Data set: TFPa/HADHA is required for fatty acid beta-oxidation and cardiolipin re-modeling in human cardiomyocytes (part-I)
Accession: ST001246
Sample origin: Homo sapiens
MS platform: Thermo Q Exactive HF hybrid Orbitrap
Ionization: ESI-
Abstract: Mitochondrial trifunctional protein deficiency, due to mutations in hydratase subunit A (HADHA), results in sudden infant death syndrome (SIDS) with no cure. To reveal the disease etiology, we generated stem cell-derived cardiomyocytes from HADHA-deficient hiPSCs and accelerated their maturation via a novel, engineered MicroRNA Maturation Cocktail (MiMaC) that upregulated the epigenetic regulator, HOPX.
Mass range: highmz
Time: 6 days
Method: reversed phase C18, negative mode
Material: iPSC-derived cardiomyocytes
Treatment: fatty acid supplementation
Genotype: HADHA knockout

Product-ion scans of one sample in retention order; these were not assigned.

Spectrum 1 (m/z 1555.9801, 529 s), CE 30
279.2315 / 60
281.2490 / 35
304.2451 / 100
550.2447 / 21
711.2811 / 27
711.4012 / 32
833.1178 / 25

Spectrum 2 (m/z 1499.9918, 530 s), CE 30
78.9577 / 10
152.9955 / 47
219.1809 / 7
277.7227 / 7
279.2329 / 100
280.2360 / 33
281.2487 / 44
282.2508 / 9
304.2577 / 29
305.0188 / 7
307.2631 / 38
308.2681 / 8
415.2227 / 9
541.9942 / 8
711.3531 / 11

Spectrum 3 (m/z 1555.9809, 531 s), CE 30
73.8029 / 14
81.3712 / 20
84.1833 / 13
84.4701 / 14
92.2139 / 13
165.5813 / 15
175.0949 / 15
242.9880 / 16
264.5628 / 17
265.5327 / 17
279.2321 / 23
281.2492 / 21
304.2464 / 100
617.0076 / 15
712.7589 / 19
713.0994 / 15

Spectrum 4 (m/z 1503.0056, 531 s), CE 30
73.5905 / 25
78.9574 / 28
100.1768 / 24
126.9278 / 29
135.4784 / 23
152.9949 / 45
191.0451 / 29
223.2039 / 27
234.5167 / 24
279.2315 / 51
280.2363 / 38
304.2575 / 100
456.5102 / 26
711.3465 / 37

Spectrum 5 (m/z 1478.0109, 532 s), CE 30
78.9577 / 36
96.9683 / 6
152.9948 / 52
279.2329 / 100
281.2485 / 35
304.2612 / 3
305.2479 / 3
307.2644 / 28
309.2818 / 5
415.2256 / 13
417.2421 / 3
433.2359 / 5
695.4639 / 3
697.4811 / 9
723.4993 / 10
725.5163 / 2
1478.0062 / 7

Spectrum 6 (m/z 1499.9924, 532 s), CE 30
78.9576 / 8
95.0983 / 5
152.9947 / 35
279.2331 / 100
281.2488 / 44
304.2462 / 24
307.2635 / 34
324.2228 / 4
415.2259 / 8
417.2417 / 4
458.3489 / 5
477.0136 / 5
539.5353 / 5
712.7706 / 7
855.4507 / 5
1110.6161 / 4
1499.9778 / 26

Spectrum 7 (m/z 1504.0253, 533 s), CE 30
78.9575 / 44
152.9953 / 55
184.6112 / 11
279.2324 / 100
304.2378 / 52
307.2645 / 48
356.2050 / 13
386.2872 / 11
415.2235 / 15
678.3801 / 12
723.4973 / 23

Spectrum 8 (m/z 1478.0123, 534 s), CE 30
78.9577 / 42
96.9686 / 3
152.9949 / 54
279.2331 / 100
281.2483 / 46
304.2514 / 8
305.2489 / 8
307.2646 / 23
309.2808 / 6
415.2264 / 15
417.2410 / 6
433.2341 / 3
697.4818 / 8
723.4983 / 9
1478.0012 / 12

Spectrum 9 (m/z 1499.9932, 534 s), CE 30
152.9947 / 36
279.2324 / 100
281.2491 / 57
304.2493 / 32
305.2503 / 7
307.2640 / 29
309.2794 / 10
326.8479 / 7
415.2248 / 9
476.4507 / 7
710.0764 / 7
712.7136 / 9
855.4695 / 7
1499.9833 / 29

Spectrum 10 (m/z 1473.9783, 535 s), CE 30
78.9579 / 23
79.0716 / 16
152.9949 / 21
279.2335 / 90
281.2487 / 100
304.2566 / 86
472.9305 / 25
598.6860 / 20
622.4800 / 18
678.3950 / 23
908.0677 / 17
984.7660 / 22

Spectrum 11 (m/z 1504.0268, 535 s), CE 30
78.9579 / 63
103.7597 / 17
106.2758 / 17
151.6782 / 15
152.9947 / 69
169.7114 / 16
175.7907 / 15
179.8356 / 17
271.4809 / 16
279.2332 / 100
280.2370 / 23
304.2367 / 86
304.2744 / 18
307.2635 / 38
560.2643 / 18
621.6922 / 17
712.7950 / 27
723.5020 / 19
768.6176 / 19
1037.0912 / 20

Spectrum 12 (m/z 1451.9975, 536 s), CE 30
78.9576 / 49
118.0727 / 5
152.9949 / 68
154.8091 / 6
192.2227 / 7
261.1996 / 6
279.2328 / 100
281.2482 / 73
304.2427 / 32
352.7937 / 6
415.2254 / 10
465.3295 / 6
640.1686 / 6
697.4818 / 13
712.2802 / 10
778.3353 / 5

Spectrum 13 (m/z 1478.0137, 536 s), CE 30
77.9469 / 3
78.9578 / 41
96.9689 / 4
116.0789 / 4
152.9950 / 59
279.2329 / 100
281.2485 / 66
304.2370 / 14
305.2472 / 15
307.2650 / 24
309.2821 / 5
415.2285 / 7
417.2405 / 5
697.4805 / 7
711.3291 / 4
723.4916 / 5
1477.9919 / 8

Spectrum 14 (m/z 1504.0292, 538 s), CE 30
75.4525 / 11
78.9578 / 28
91.8600 / 13
124.3275 / 12
152.9955 / 53
203.7994 / 14
279.2331 / 100
304.2368 / 53
307.2646 / 22
621.8592 / 16
692.0667 / 14
870.9879 / 16
873.9750 / 14

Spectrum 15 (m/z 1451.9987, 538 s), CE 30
78.9577 / 41
152.9951 / 66
159.8183 / 11
279.2336 / 100
281.2486 / 93
304.2631 / 24
415.2180 / 13
543.5556 / 12
697.4858 / 22

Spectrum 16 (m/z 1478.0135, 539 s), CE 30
78.9577 / 48
103.8756 / 9
152.9945 / 60
279.2328 / 100
281.2492 / 49
304.2552 / 29
305.2499 / 8
307.2649 / 13
372.7081 / 7
415.2252 / 11
454.3380 / 7
535.0063 / 7
711.3071 / 8
723.4987 / 13
808.8760 / 7
944.3776 / 7

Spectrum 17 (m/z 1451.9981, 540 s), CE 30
70.0885 / 15
78.9579 / 28
91.9396 / 17
152.9948 / 81
209.9154 / 17
279.2330 / 37
280.2345 / 18
281.2500 / 61
282.2520 / 25
304.2430 / 100
395.2368 / 19

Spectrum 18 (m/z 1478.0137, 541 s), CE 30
78.9578 / 57
152.9951 / 85
203.0534 / 15
279.2324 / 100
281.2490 / 78
304.2309 / 50
339.2898 / 16
636.3926 / 16
745.3713 / 18
868.7632 / 18
1223.0596 / 15

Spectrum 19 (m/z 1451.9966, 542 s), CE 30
78.9578 / 36
152.9950 / 64
255.2340 / 43
279.2338 / 59
281.2496 / 100
304.2357 / 48
415.2244 / 13
712.0400 / 19
792.3969 / 10
864.8439 / 11
1452.0060 / 11

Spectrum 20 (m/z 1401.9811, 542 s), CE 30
78.9577 / 42
92.9842 / 6
152.9949 / 57
253.2183 / 27
255.2331 / 100
279.2346 / 23
281.2480 / 65
304.2416 / 38
391.2258 / 11
671.4658 / 8
673.4797 / 11
711.3292 / 14
766.8625 / 9
883.2302 / 9
1160.1052 / 8
1288.3955 / 9
1401.9701 / 17

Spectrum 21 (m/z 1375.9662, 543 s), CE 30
73.9466 / 10
78.9580 / 20
127.9525 / 9
152.9946 / 22
255.2327 / 100
279.2332 / 11
281.2484 / 14
304.2477 / 46
381.4470 / 11

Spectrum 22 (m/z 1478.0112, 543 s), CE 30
78.9578 / 37
111.9548 / 21
152.9950 / 98
281.2495 / 95
304.2219 / 44
304.2619 / 100
712.0937 / 26
712.2142 / 29
745.0553 / 24

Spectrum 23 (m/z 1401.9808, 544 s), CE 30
78.9577 / 42
96.9687 / 4
152.9949 / 58
158.8853 / 4
214.1643 / 4
227.2015 / 5
241.3059 / 3
253.2155 / 12
255.2329 / 100
279.2328 / 35
280.3271 / 3
281.2482 / 61
304.2433 / 17
326.3215 / 4
391.2248 / 20
417.2431 / 4
433.2342 / 4
671.4633 / 11
673.4811 / 13
712.3228 / 6
1401.9675 / 17

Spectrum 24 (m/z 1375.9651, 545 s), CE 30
78.9578 / 20
152.9946 / 49
255.2325 / 100
281.2491 / 17
304.2525 / 55
383.9036 / 14

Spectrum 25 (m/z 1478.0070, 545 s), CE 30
72.0523 / 8
78.9576 / 46
86.1074 / 8
137.1357 / 8
152.9953 / 65
279.2324 / 61
281.2488 / 100
282.2529 / 19
283.2648 / 39
304.2556 / 48
417.2409 / 11
502.8018 / 10
909.2726 / 10
1131.2137 / 10

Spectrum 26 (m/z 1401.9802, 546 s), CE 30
78.9576 / 45
113.1438 / 4
152.9949 / 57
253.2177 / 8
255.2329 / 100
279.2328 / 35
281.2477 / 43
304.2357 / 14
391.2242 / 16
409.2336 / 5
417.2387 / 5
564.4727 / 4
671.4694 / 8
1090.4663 / 5

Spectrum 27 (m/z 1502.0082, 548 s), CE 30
71.0427 / 22
100.6642 / 22
201.0187 / 20
279.2330 / 48
281.2481 / 96
304.2483 / 100
347.6196 / 20
602.0506 / 23
1102.4629 / 25

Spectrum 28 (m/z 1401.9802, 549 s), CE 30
78.9579 / 31
104.0329 / 8
137.8543 / 7
152.9949 / 59
255.2332 / 100
279.2333 / 32
281.2485 / 40
304.2562 / 35
340.9531 / 8
409.2377 / 11
550.0422 / 9

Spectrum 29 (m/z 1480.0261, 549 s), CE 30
78.9577 / 68
96.9682 / 5
152.9947 / 64
279.2328 / 93
281.2485 / 100
304.2523 / 26
307.2643 / 22
309.2791 / 17
317.1146 / 5
415.2247 / 18
417.2386 / 8
697.4799 / 7
712.6459 / 8
725.5159 / 10
1480.0092 / 20

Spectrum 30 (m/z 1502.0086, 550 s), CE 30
109.8051 / 13
113.9500 / 15
139.2973 / 13
152.9945 / 26
210.8826 / 15
228.2115 / 13
247.7755 / 13
279.2331 / 81
281.2475 / 100
304.2233 / 28
304.2635 / 28
307.2633 / 17
309.2776 / 15
365.5370 / 13
711.4141 / 19
808.3005 / 17
1298.9976 / 16
